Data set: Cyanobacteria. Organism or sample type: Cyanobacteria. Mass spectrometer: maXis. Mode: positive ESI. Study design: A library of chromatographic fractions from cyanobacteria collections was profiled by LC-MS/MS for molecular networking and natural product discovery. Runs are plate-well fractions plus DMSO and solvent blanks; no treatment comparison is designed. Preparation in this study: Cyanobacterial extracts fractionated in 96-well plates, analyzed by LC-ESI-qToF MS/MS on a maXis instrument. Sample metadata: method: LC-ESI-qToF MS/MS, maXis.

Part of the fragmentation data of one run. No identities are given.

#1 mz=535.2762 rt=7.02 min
{"ms2": [[226.9573, 67], [243.1396, 63], [264.2837, 69], [333.2086, 60], [407.2207, 59], [420.2440, 66], [432.7846, 60], [434.2448, 80], [435.2516, 65], [436.2618, 96], [437.2784, 68], [447.2206, 70], [459.2460, 57], [492.2648, 55], [506.2400, 91], [507.2679, 63], [507.3127, 63], [519.2333, 61], [532.3481, 62], [533.2509, 163], [533.3304, 90], [535.2698, 999]]}

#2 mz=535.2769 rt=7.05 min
{"ms2": [[109.0997, 247], [134.1047, 242], [143.9359, 216], [182.8905, 252], [262.8650, 221], [303.2705, 232], [344.8575, 247], [356.2076, 216], [431.2289, 227], [432.2007, 273], [433.2068, 386], [434.1839, 247], [435.2609, 345], [447.2180, 628], [474.2395, 340], [506.2309, 237], [507.2761, 999], [508.2903, 278], [532.4746, 257], [532.8513, 371], [533.2520, 762], [533.5315, 221]]}

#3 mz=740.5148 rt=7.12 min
{"ms2": [[179.1418, 491], [194.0568, 482], [241.1884, 412], [287.1653, 508], [343.2334, 447], [359.1855, 386], [367.0247, 377], [380.2686, 543], [386.2669, 438], [407.2747, 412], [434.2990, 438], [469.1992, 386], [575.4518, 447], [591.4988, 412], [592.4565, 832], [610.4680, 377], [651.4907, 929], [652.4829, 464], [705.4676, 552], [723.4653, 999], [724.4682, 421], [738.5331, 377]]}

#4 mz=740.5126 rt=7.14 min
{"ms2": [[171.0373, 414], [228.0651, 157], [308.2491, 119], [348.2486, 241], [407.2882, 149], [497.3106, 135], [564.4541, 350], [592.4551, 475], [606.4862, 130], [611.4655, 203], [649.4885, 140], [651.4893, 999], [652.4942, 485], [653.4985, 134], [660.4921, 155], [661.4748, 137], [668.4902, 140], [705.4678, 155], [706.4685, 154], [723.4786, 408], [724.4707, 322], [738.6270, 125]]}

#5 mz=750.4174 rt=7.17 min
{"ms2": [[158.9681, 31], [226.9496, 56], [229.0278, 33], [303.2288, 32], [313.2749, 33], [494.5495, 31], [561.4432, 38], [602.5379, 31], [693.3475, 44], [701.7722, 39], [709.2845, 31], [709.3788, 999], [709.5062, 34], [709.6079, 32], [710.3828, 497], [711.3784, 572], [711.5762, 31], [712.3773, 319], [713.3824, 87], [747.5411, 49], [748.3004, 31], [748.8449, 41]]}

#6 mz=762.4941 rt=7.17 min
{"ms2": [[120.0057, 178], [177.0220, 99], [180.0858, 193], [193.0175, 224], [330.2402, 138], [363.9270, 114], [372.9236, 87], [392.1957, 125], [412.2500, 148], [427.2485, 254], [445.2634, 999], [446.2667, 311], [447.2688, 87], [456.2778, 125], [520.3052, 116], [534.2349, 97], [560.8539, 91], [689.4761, 159], [719.9843, 110], [757.5682, 99], [759.5855, 110], [762.4836, 988]]}

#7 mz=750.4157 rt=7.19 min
{"ms2": [[204.9720, 22], [226.9514, 40], [362.9294, 22], [449.1508, 22], [470.3206, 22], [495.5631, 28], [523.5886, 24], [589.4679, 22], [693.3478, 38], [694.3431, 48], [709.3791, 999], [710.1971, 24], [710.3826, 519], [711.3787, 604], [712.3839, 242], [713.3877, 94], [726.1771, 22], [746.5208, 29], [747.5375, 25], [747.5558, 22], [748.4733, 33], [748.6462, 23]]}

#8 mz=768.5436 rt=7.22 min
{"ms2": [[151.1544, 97], [158.9638, 148], [208.0352, 82], [226.9505, 471], [307.2488, 85], [430.9189, 132], [479.3851, 83], [498.9046, 135], [566.8860, 111], [592.4933, 165], [620.4745, 118], [638.4872, 170], [639.4880, 108], [679.5275, 540], [680.5287, 139], [681.5217, 80], [705.5479, 87], [751.4968, 118], [752.5046, 132], [764.5192, 97], [764.5917, 96], [768.5327, 999]]}

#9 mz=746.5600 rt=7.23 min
{"ms2": [[147.0877, 46], [149.0544, 69], [185.0638, 54], [209.0556, 44], [249.2181, 79], [266.2536, 64], [287.2698, 54], [352.2735, 54], [390.2238, 43], [534.5161, 45], [679.3568, 43], [692.5239, 43], [693.3516, 43], [694.3531, 72], [709.3787, 999], [710.3817, 198], [710.5208, 76], [710.6163, 43], [711.3812, 128], [711.5417, 43], [728.5370, 83], [746.5504, 264]]}

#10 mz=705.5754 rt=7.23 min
{"ms2": [[137.1341, 460], [226.9466, 898], [293.1729, 460], [329.2379, 550], [330.2463, 505], [340.2898, 539], [362.9242, 853], [381.2761, 505], [430.9166, 999], [465.2173, 471], [466.5299, 505], [479.3720, 572], [492.3753, 516], [494.5792, 842], [498.9001, 572], [548.5496, 494], [556.4700, 898], [573.2623, 561], [592.4532, 516], [684.5334, 505], [702.4903, 494], [702.5898, 674]]}

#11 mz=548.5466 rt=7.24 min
{"ms2": [[153.0815, 192], [193.0185, 223], [208.2067, 999], [226.2163, 404], [227.2143, 192], [254.1491, 208], [264.2634, 298], [265.2684, 494], [266.1736, 215], [305.1466, 266], [334.1934, 196], [345.9047, 196], [358.3109, 262], [400.8161, 192], [513.7213, 196], [530.5260, 435], [531.5264, 302], [534.5269, 215], [543.8797, 223], [545.2731, 192], [545.3967, 353], [546.4093, 310]]}

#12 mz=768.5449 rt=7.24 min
{"ms2": [[158.9652, 120], [226.9486, 117], [329.1803, 59], [430.9151, 71], [446.3336, 59], [498.8949, 91], [592.4886, 229], [593.4810, 74], [634.8765, 91], [638.4957, 147], [639.4979, 85], [661.5127, 98], [679.5207, 399], [680.5220, 131], [682.5226, 63], [695.5141, 82], [751.5084, 114], [755.4835, 64], [765.6696, 68], [766.4147, 74], [766.4908, 155], [768.5341, 999]]}

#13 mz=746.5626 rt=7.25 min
{"ms2": [[149.0545, 52], [185.0368, 43], [231.2099, 40], [276.2305, 96], [277.2305, 73], [286.2719, 46], [362.2319, 53], [419.1963, 43], [424.2768, 42], [425.2750, 52], [494.5619, 44], [510.3246, 43], [653.3119, 49], [694.3534, 91], [709.3803, 999], [710.3834, 265], [710.5335, 63], [711.3884, 98], [711.5276, 44], [728.5347, 219], [729.5372, 71], [746.5528, 388]]}

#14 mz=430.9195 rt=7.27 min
{"ms2": [[158.9639, 163], [164.9968, 60], [216.9241, 52], [226.0139, 54], [226.9494, 999], [227.9533, 117], [228.9557, 91], [294.9374, 54], [335.0380, 73], [351.2033, 54], [354.2685, 54], [379.2346, 66], [382.8362, 56], [387.7273, 111], [388.2213, 54], [392.7492, 109], [393.2571, 70], [428.2209, 65], [428.3043, 99], [428.3626, 57], [429.2294, 62], [429.3019, 84]]}

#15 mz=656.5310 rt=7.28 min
{"ms2": [[115.0838, 99], [142.9372, 113], [158.9657, 83], [199.0908, 92], [200.9514, 125], [221.9895, 95], [251.1306, 109], [252.8715, 148], [320.8632, 90], [362.9409, 83], [394.0588, 109], [397.2298, 99], [399.1998, 97], [446.3587, 83], [557.3719, 99], [588.5319, 999], [589.5294, 298], [589.7097, 86], [591.1993, 104], [620.9094, 111], [653.5559, 125], [654.5897, 160]]}

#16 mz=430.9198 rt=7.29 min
{"ms2": [[123.9643, 50], [133.1062, 56], [146.9795, 57], [156.1475, 56], [158.9620, 233], [161.0148, 51], [181.9844, 51], [226.9500, 999], [227.9597, 64], [228.9505, 83], [229.1753, 48], [269.1532, 49], [319.2282, 53], [378.7214, 59], [380.7201, 51], [387.7347, 60], [389.2136, 48], [411.7109, 50], [413.1458, 54], [428.7401, 57], [429.1965, 53], [429.3111, 146]]}

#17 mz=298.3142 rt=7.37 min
{"ms2": [[158.9657, 606], [184.8866, 999], [196.1418, 438], [209.1535, 516], [220.9380, 483], [227.9600, 573], [253.8837, 292], [254.1581, 561], [256.2694, 471], [257.2411, 393], [258.2774, 449], [273.1546, 471], [277.1195, 606], [280.2661, 483], [296.1413, 494]]}

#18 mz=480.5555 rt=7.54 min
{"ms2": [[112.1202, 42], [158.9666, 62], [222.1880, 43], [226.2531, 51], [226.9463, 51], [240.2680, 35], [260.1164, 55], [270.3131, 55], [342.0726, 55], [345.9005, 46], [352.0838, 44], [403.2580, 37], [413.2755, 36], [439.1287, 58], [445.7740, 41], [446.3919, 45], [450.7422, 46], [470.9118, 53], [477.3225, 89], [477.7477, 39], [478.5378, 72], [480.5484, 999]]}

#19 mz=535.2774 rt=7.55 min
{"ms2": [[226.9572, 25], [254.0627, 23], [400.3018, 22], [434.2366, 37], [447.2178, 24], [459.4206, 21], [492.5604, 21], [495.2987, 999], [495.9498, 23], [496.3016, 324], [497.3066, 45], [513.3063, 37], [531.3867, 26], [532.8499, 23], [533.2607, 41], [533.3007, 21], [533.3603, 35], [533.5695, 32]]}

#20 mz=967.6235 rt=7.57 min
{"ms2": [[226.9522, 38], [494.5652, 999], [495.2985, 900], [495.4250, 25], [495.5667, 428], [496.3023, 278], [496.5724, 77], [497.3093, 99], [497.5788, 23], [536.3300, 21], [917.5142, 22]]}

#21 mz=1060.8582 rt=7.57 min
{"ms2": [[158.9681, 115], [226.9484, 230], [229.1091, 107], [294.9372, 113], [310.9297, 96], [364.9377, 109], [414.2795, 91], [494.5706, 226], [495.2971, 999], [495.5633, 100], [496.3048, 489], [497.3062, 126], [498.8950, 141], [570.1306, 89], [588.5310, 856], [589.5318, 430], [590.3135, 106], [590.5347, 143], [592.4576, 98], [637.7448, 85], [943.6515, 119], [1060.8457, 169]]}

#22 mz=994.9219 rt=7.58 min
{"ms2": [[175.1180, 86], [188.0949, 63], [226.9487, 117], [242.9254, 59], [243.2202, 64], [299.0497, 56], [362.9185, 99], [370.8741, 64], [412.9114, 66], [429.9073, 59], [430.9160, 106], [447.9155, 66], [519.5493, 69], [520.3961, 63], [521.3108, 59], [522.5960, 999], [523.5983, 367], [524.6035, 86], [525.6260, 72], [633.5547, 56], [791.5296, 66], [994.9155, 108]]}

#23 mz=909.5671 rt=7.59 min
{"ms2": [[211.1964, 138], [226.9510, 389], [235.1284, 150], [284.0070, 135], [285.2393, 147], [362.9323, 271], [434.0444, 153], [495.2997, 179], [520.2992, 138], [522.5961, 236], [523.6389, 141], [566.8935, 193], [569.6275, 132], [631.3284, 999], [632.3408, 233], [634.8839, 164], [642.1762, 132], [681.3445, 213], [700.4924, 132], [728.5338, 138], [748.5071, 245], [905.7008, 173]]}

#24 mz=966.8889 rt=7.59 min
{"ms2": [[148.9237, 28], [226.9435, 29], [404.2437, 22], [467.1837, 22], [494.5654, 999], [494.6805, 21], [495.2997, 278], [495.5685, 406], [495.7509, 27], [496.3007, 120], [496.4336, 24], [496.5690, 114], [497.3029, 33], [588.5295, 23], [589.5399, 39], [916.9183, 21], [917.4408, 25], [924.5702, 23], [966.8747, 77]]}

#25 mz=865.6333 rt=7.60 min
{"ms2": [[189.1147, 97], [226.9463, 207], [285.1755, 104], [294.9307, 129], [300.0146, 99], [313.2851, 129], [320.8554, 129], [348.2888, 108], [365.1663, 99], [373.2431, 97], [438.1300, 97], [439.2806, 106], [494.5648, 108], [592.2791, 122], [593.2827, 133], [627.4882, 99], [692.5398, 101], [721.0590, 131], [824.5671, 99], [837.4801, 165], [862.5554, 101], [865.6246, 999]]}

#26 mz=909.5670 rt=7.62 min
{"ms2": [[226.9521, 110], [228.9348, 47], [285.2395, 43], [352.1926, 43], [375.1722, 49], [376.2447, 54], [388.8728, 48], [430.9066, 43], [522.6021, 66], [566.9151, 49], [589.5312, 48], [589.5747, 51], [609.6978, 43], [631.3400, 77], [634.8793, 58], [681.3525, 49], [747.4949, 92], [759.5154, 52], [842.2413, 45], [863.4329, 44], [905.4285, 43], [909.5544, 999]]}

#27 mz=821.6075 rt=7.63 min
{"ms2": [[158.9640, 44], [226.9485, 40], [249.1507, 43], [280.9030, 41], [297.0847, 51], [305.2220, 56], [378.9016, 41], [393.1982, 50], [407.2773, 43], [452.2526, 45], [474.3091, 50], [494.5583, 82], [495.5772, 53], [522.3010, 41], [525.8139, 46], [589.5292, 57], [625.5655, 41], [692.8177, 44], [818.5319, 45], [819.5416, 52], [819.6721, 44], [821.5987, 999]]}

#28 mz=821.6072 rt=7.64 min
{"ms2": [[204.0582, 72], [226.9485, 182], [234.7987, 65], [242.9253, 78], [280.9025, 70], [301.1802, 78], [362.9322, 72], [365.2077, 74], [379.2498, 61], [422.8181, 59], [430.8982, 61], [452.2815, 58], [494.5624, 74], [588.5256, 100], [588.5690, 68], [669.1543, 58], [710.1647, 58], [818.1718, 62], [818.5248, 80], [818.6701, 62], [819.5386, 61], [821.5970, 999]]}

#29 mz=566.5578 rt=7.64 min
{"ms2": [[158.9619, 119], [196.2074, 111], [208.2046, 796], [209.2077, 142], [226.2142, 284], [226.9504, 213], [227.2209, 73], [236.2373, 62], [252.2576, 44], [264.2652, 172], [265.2709, 52], [282.2824, 75], [290.2017, 40], [362.9228, 176], [430.9119, 117], [518.5257, 47], [530.5296, 113], [531.5293, 52], [548.5403, 999], [549.5406, 414], [550.5422, 172], [564.6074, 58]]}

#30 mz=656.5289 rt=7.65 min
{"ms2": [[184.8904, 85], [203.0899, 92], [207.0745, 87], [226.9478, 142], [232.9025, 81], [252.8787, 85], [298.2758, 80], [355.2203, 81], [362.9232, 133], [385.1837, 78], [519.1300, 76], [556.8217, 91], [573.4048, 78], [587.1888, 80], [588.5294, 999], [589.5332, 555], [590.5393, 166], [620.4278, 87], [625.4301, 91], [652.9476, 78], [654.4697, 81], [654.5881, 111]]}

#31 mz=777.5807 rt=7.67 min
{"ms2": [[142.9487, 537], [215.1128, 587], [347.2152, 562], [369.2006, 537], [451.0710, 512], [474.3162, 662], [483.2920, 550], [485.2279, 649], [494.5571, 999], [494.5990, 649], [496.5696, 749], [523.5964, 749], [536.8733, 600], [566.8172, 574], [623.4595, 562], [644.5269, 550], [697.2913, 612], [711.3627, 612], [718.7233, 524], [774.3442, 699], [774.5027, 612], [775.8804, 550]]}

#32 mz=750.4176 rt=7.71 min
{"ms2": [[226.9496, 22], [494.5640, 24], [653.3126, 32], [693.3516, 60], [694.3539, 36], [695.3432, 34], [709.3790, 999], [710.3828, 574], [711.3791, 574], [712.3837, 272], [713.3818, 38]]}

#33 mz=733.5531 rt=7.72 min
{"ms2": [[158.9620, 51], [184.8931, 30], [226.9498, 60], [250.0717, 29], [294.9387, 31], [361.1900, 29], [362.9316, 37], [402.3313, 29], [430.9020, 60], [494.5731, 58], [495.3030, 35], [495.5726, 74], [498.9002, 42], [522.5958, 28], [593.8247, 34], [626.7749, 33], [686.8366, 32], [720.3423, 37], [730.6406, 37], [731.0549, 37], [731.6456, 29], [733.5424, 999]]}

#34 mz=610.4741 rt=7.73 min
{"ms2": [[146.1146, 90], [268.3109, 90], [305.1760, 108], [310.8873, 106], [321.8582, 97], [336.9311, 90], [368.2799, 95], [388.8605, 95], [409.1265, 88], [432.8548, 97], [443.0216, 143], [523.5929, 99], [576.9659, 97], [577.3962, 99], [593.5677, 101], [606.6833, 95], [607.3845, 101], [607.4439, 106], [608.3070, 134], [608.4753, 205], [608.7554, 90], [610.4714, 999]]}

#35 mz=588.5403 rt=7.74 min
{"ms2": [[106.0734, 11], [111.1173, 11], [200.9542, 14], [226.2174, 13], [226.9505, 21], [243.1614, 11], [252.8780, 14], [256.2439, 13], [339.8201, 13], [442.8838, 12], [450.9919, 12], [451.3670, 15], [452.3814, 12], [494.5578, 17], [500.2501, 11], [550.2665, 13], [552.4711, 17], [553.4807, 17], [571.4830, 15], [573.1194, 12], [586.5111, 18], [588.5326, 999]]}

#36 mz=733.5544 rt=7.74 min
{"ms2": [[128.0665, 369], [158.9632, 298], [226.9521, 999], [253.1089, 312], [284.2888, 319], [321.8763, 397], [322.8625, 298], [331.1621, 340], [347.2310, 319], [362.9181, 418], [396.1952, 354], [399.8284, 376], [430.9069, 730], [459.8563, 312], [494.5656, 730], [518.1561, 340], [634.8535, 298], [713.6013, 305], [726.5367, 312], [730.6035, 326], [731.4564, 425], [731.6960, 319]]}

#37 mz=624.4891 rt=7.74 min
{"ms2": [[59.0838, 93], [105.0693, 83], [192.1374, 118], [226.9498, 112], [228.9618, 116], [282.3190, 87], [286.3126, 85], [323.2333, 81], [329.2091, 85], [346.3563, 83], [352.7978, 83], [388.8568, 100], [456.8309, 87], [490.8705, 87], [491.2542, 85], [586.4132, 85], [621.3062, 142], [621.9166, 100], [622.4651, 130], [622.5547, 122], [622.7607, 87], [624.4821, 999]]}

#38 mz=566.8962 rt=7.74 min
{"ms2": [[90.9753, 85], [142.1578, 64], [158.9628, 160], [196.2023, 96], [208.2048, 999], [209.2037, 261], [210.2314, 71], [226.2144, 286], [226.9529, 146], [264.2709, 109], [270.3002, 67], [288.0800, 96], [294.9382, 186], [301.1325, 71], [314.1907, 87], [362.9279, 161], [365.0522, 67], [430.9085, 97], [530.5322, 245], [548.5367, 982], [549.5394, 558], [550.5488, 104]]}

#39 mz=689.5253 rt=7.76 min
{"ms2": [[161.0201, 19], [226.9610, 23], [235.1316, 18], [252.0937, 27], [295.9366, 28], [298.9057, 20], [316.2558, 18], [393.1627, 24], [420.8746, 19], [522.8239, 22], [535.2623, 18], [613.4633, 20], [621.3761, 25], [652.4561, 23], [663.5245, 21], [668.0798, 23], [679.9332, 22], [685.4039, 19], [686.2170, 18], [686.4538, 30], [686.5977, 21], [689.5170, 999]]}

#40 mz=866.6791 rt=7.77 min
{"ms2": [[158.9619, 744], [210.0757, 450], [212.0825, 509], [226.9529, 950], [320.8609, 470], [330.9197, 480], [343.2558, 441], [406.2256, 470], [445.2621, 490], [449.3833, 509], [459.0588, 460], [472.8928, 490], [480.8421, 558], [533.2427, 450], [592.2754, 695], [592.8021, 548], [593.2783, 999], [611.5521, 539], [653.4936, 441], [662.4432, 597], [755.5933, 431], [834.1052, 431]]}

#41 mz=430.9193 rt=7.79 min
{"ms2": [[109.0999, 57], [158.9612, 356], [184.8859, 52], [226.9511, 999], [227.9579, 106], [228.9589, 64], [250.8816, 56], [267.2658, 53], [294.9308, 54], [320.8812, 73], [362.9158, 87], [376.2679, 59], [393.3696, 47], [396.0647, 57], [414.2720, 72], [428.2464, 57], [428.3659, 60], [429.1943, 57], [429.2273, 67], [429.2566, 52], [429.4005, 106]]}

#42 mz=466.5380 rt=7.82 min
{"ms2": [[159.9562, 79], [226.9521, 85], [262.8656, 66], [270.3138, 73], [352.8021, 71], [396.4692, 83], [399.2959, 126], [424.7613, 68], [425.3152, 73], [466.5335, 999]]}

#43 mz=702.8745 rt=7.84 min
{"ms2": [[135.0031, 90], [158.9640, 316], [226.9512, 671], [294.9413, 152], [345.1360, 100], [345.2133, 98], [362.9253, 455], [391.2869, 94], [430.9151, 999], [431.9172, 232], [494.5610, 115], [496.3174, 107], [498.8987, 259], [503.8098, 107], [528.4971, 113], [566.8886, 263], [605.3914, 92], [618.2255, 117], [626.7667, 96], [634.8837, 166], [699.5276, 98], [699.5612, 107]]}

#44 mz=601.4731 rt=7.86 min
{"ms2": [[158.9643, 23], [226.9509, 53], [229.9994, 12], [259.9182, 10], [263.1239, 10], [345.2762, 11], [362.9209, 13], [431.9109, 10], [463.3679, 11], [498.8964, 19], [516.5047, 12], [519.2313, 13], [547.4093, 11], [584.4989, 15], [590.2040, 11], [592.7307, 11], [597.3721, 11], [598.4055, 11], [598.9047, 11], [599.3757, 16], [599.6031, 13], [601.4657, 999]]}

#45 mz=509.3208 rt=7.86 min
{"ms2": [[113.1344, 65], [226.9548, 103], [252.8688, 76], [280.1267, 78], [287.3143, 65], [306.9321, 74], [307.8913, 66], [308.8809, 66], [323.3354, 71], [324.2021, 71], [324.9084, 63], [372.1564, 68], [418.3131, 82], [436.3288, 74], [458.3262, 61], [471.7946, 78], [494.4453, 63], [507.3476, 70], [507.4699, 171], [507.5681, 68], [507.8071, 68], [509.3136, 999]]}

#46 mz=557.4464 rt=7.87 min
{"ms2": [[105.0695, 800], [198.2215, 932], [201.1098, 816], [230.0386, 700], [230.9179, 916], [277.3090, 649], [282.1490, 683], [282.9720, 633], [294.9380, 649], [356.1410, 633], [368.8005, 600], [421.8867, 600], [466.5137, 683], [482.8218, 849], [501.1908, 600], [520.8063, 666], [546.7902, 999], [554.3951, 783], [555.3584, 666], [555.4128, 783], [555.5446, 700], [555.8902, 683]]}

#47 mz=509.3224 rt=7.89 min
{"ms2": [[158.9625, 849], [226.9566, 752], [236.0881, 398], [238.9162, 419], [262.2497, 494], [270.3106, 494], [284.2893, 398], [306.1759, 430], [306.8983, 817], [320.8671, 398], [327.1906, 398], [351.7189, 398], [374.8837, 581], [442.8696, 430], [459.8230, 634], [464.7785, 430], [471.1075, 419], [477.3706, 623], [488.4227, 483], [507.3493, 430], [507.4729, 989], [507.5668, 999]]}

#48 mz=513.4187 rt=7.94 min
{"ms2": [[146.1123, 298], [158.9654, 829], [215.0958, 298], [226.9468, 914], [242.9219, 425], [260.8908, 333], [306.8894, 461], [418.1454, 340], [450.5481, 361], [451.3808, 305], [479.3502, 390], [489.7950, 553], [508.5919, 418], [509.5847, 404], [510.3357, 737], [510.4961, 446], [510.5935, 390], [511.2069, 305], [511.3087, 999], [511.3842, 439], [511.5651, 574], [511.8295, 326]]}

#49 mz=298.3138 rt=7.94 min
{"ms2": [[184.8877, 999], [231.9075, 280], [242.1940, 273], [252.8746, 696], [253.8789, 295], [258.9559, 378], [273.1414, 341], [280.2960, 439]]}

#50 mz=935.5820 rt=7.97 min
{"ms2": [[73.0685, 378], [169.0945, 271], [226.9515, 999], [260.2129, 265], [362.9208, 513], [404.2420, 254], [430.9155, 395], [436.4900, 260], [472.8231, 299], [522.5898, 260], [566.8974, 344], [634.8579, 293], [659.3484, 265], [668.2542, 282], [679.3320, 513], [841.1724, 299], [866.6664, 587], [867.6660, 728], [931.7468, 666], [932.6482, 327], [932.7593, 378], [933.6702, 344]]}

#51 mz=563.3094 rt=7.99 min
{"ms2": [[158.9626, 462], [208.2039, 387], [226.9506, 907], [294.9370, 456], [362.9243, 999], [419.2243, 153], [430.9115, 629], [431.9070, 181], [432.4070, 156], [435.2482, 278], [447.2269, 170], [507.2612, 198], [517.2634, 181], [523.4790, 153], [530.5281, 231], [535.3080, 184], [536.2677, 211], [548.5419, 965], [549.5390, 337], [560.3863, 189], [561.3764, 228], [561.4639, 164]]}

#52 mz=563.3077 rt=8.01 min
{"ms2": [[90.9771, 127], [135.1161, 110], [158.9636, 235], [208.2062, 421], [226.9503, 434], [236.2404, 135], [294.9403, 176], [362.9265, 318], [378.1964, 127], [430.9052, 286], [435.2609, 125], [447.2105, 157], [461.2244, 222], [490.2750, 106], [508.2768, 144], [535.3067, 127], [548.5382, 167], [559.3798, 140], [560.3957, 135], [561.3913, 125], [561.4018, 102], [563.3000, 999]]}

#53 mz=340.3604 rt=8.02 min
{"ms2": [[112.1181, 78], [224.9826, 63], [239.2264, 70], [246.1092, 54], [263.1426, 86], [298.3171, 58], [338.3465, 109], [340.3562, 999]]}

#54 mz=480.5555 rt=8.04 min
{"ms2": [[241.2104, 745], [282.9351, 677], [301.1882, 999], [373.2206, 643], [411.1186, 610], [441.1353, 610], [441.2939, 864], [441.4238, 694], [442.2928, 677], [477.0964, 660], [478.3290, 728]]}

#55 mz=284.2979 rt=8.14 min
{"ms2": [[93.1158, 77], [109.0998, 59], [206.0191, 67], [216.9189, 65], [217.1146, 55], [223.0048, 59], [266.2805, 57], [277.2255, 78], [284.2939, 999]]}

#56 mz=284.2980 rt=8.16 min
{"ms2": [[96.0757, 870], [144.1010, 740], [192.8749, 740], [216.9185, 999], [219.0902, 685], [259.8955, 814]]}

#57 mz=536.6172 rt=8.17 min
{"ms2": [[114.1251, 356], [134.0980, 373], [158.9734, 512], [201.0645, 347], [226.9592, 634], [240.0772, 443], [252.9098, 452], [264.9283, 373], [267.1261, 339], [401.2941, 999], [402.2950, 408], [406.9001, 347], [424.9252, 373], [436.2620, 434], [471.7986, 347], [472.0278, 400], [487.8199, 400], [507.2517, 347], [533.3441, 391], [534.4984, 382], [534.6135, 556], [534.8364, 400]]}

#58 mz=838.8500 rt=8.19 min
{"ms2": [[158.9655, 92], [186.0317, 108], [226.9507, 755], [294.9400, 178], [362.9254, 116], [419.3102, 94], [430.9167, 320], [432.9130, 156], [496.5771, 106], [498.8995, 304], [533.2698, 92], [566.8907, 999], [613.4898, 92], [614.5010, 100], [634.8751, 154], [667.8684, 104], [702.8610, 506], [770.8507, 230], [797.1540, 94], [835.5683, 210], [836.5454, 128], [836.6299, 94]]}

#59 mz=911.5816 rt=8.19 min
{"ms2": [[145.0485, 428], [158.9661, 400], [166.9224, 447], [192.1070, 485], [226.9476, 799], [238.0489, 428], [242.9256, 437], [294.9409, 409], [313.2612, 514], [362.9231, 856], [430.9171, 523], [430.9813, 409], [450.9538, 400], [494.5663, 999], [495.5714, 675], [498.8888, 409], [632.3495, 409], [636.8734, 514], [856.9994, 495], [864.1167, 495], [897.6682, 495], [899.7924, 428]]}

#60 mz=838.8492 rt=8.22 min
{"ms2": [[126.9785, 104], [219.1015, 86], [226.9506, 999], [244.9677, 100], [264.9245, 84], [294.9409, 80], [329.1655, 92], [357.2714, 92], [362.9225, 255], [430.9118, 412], [497.3248, 80], [498.9027, 192], [523.5928, 88], [566.8277, 96], [566.8792, 290], [567.8829, 118], [568.8956, 86], [634.8705, 245], [702.8599, 234], [703.8470, 84], [705.5419, 90], [771.8231, 86]]}

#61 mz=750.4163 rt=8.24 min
{"ms2": [[158.9713, 78], [180.9527, 70], [183.0659, 78], [226.9559, 119], [362.9298, 98], [434.9037, 70], [491.2769, 72], [494.5603, 72], [495.5694, 118], [693.3411, 66], [695.3549, 94], [709.3787, 999], [709.4666, 90], [710.3871, 513], [711.3788, 462], [712.3784, 221], [713.3835, 83], [714.6685, 90], [726.0549, 78], [746.8199, 79], [747.4949, 84], [748.5200, 82]]}

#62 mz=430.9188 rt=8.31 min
{"ms2": [[158.9628, 376], [184.8836, 72], [192.0740, 81], [226.9510, 999], [227.0324, 83], [227.9551, 122], [294.9363, 65], [320.8669, 74], [361.3199, 68], [362.9675, 65], [387.2729, 87], [407.8076, 91], [428.2257, 80], [428.2933, 59], [429.3196, 61]]}

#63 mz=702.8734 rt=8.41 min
{"ms2": [[158.9626, 158], [226.9504, 395], [294.9369, 52], [301.1739, 55], [329.3030, 52], [362.9251, 327], [410.2669, 51], [412.2002, 59], [430.9134, 999], [431.9186, 175], [432.9073, 57], [448.8978, 54], [494.5590, 90], [498.9003, 225], [499.9046, 64], [566.8952, 283], [567.8796, 72], [634.8793, 106], [665.4223, 52], [680.5349, 53], [699.7365, 64], [700.5192, 78]]}
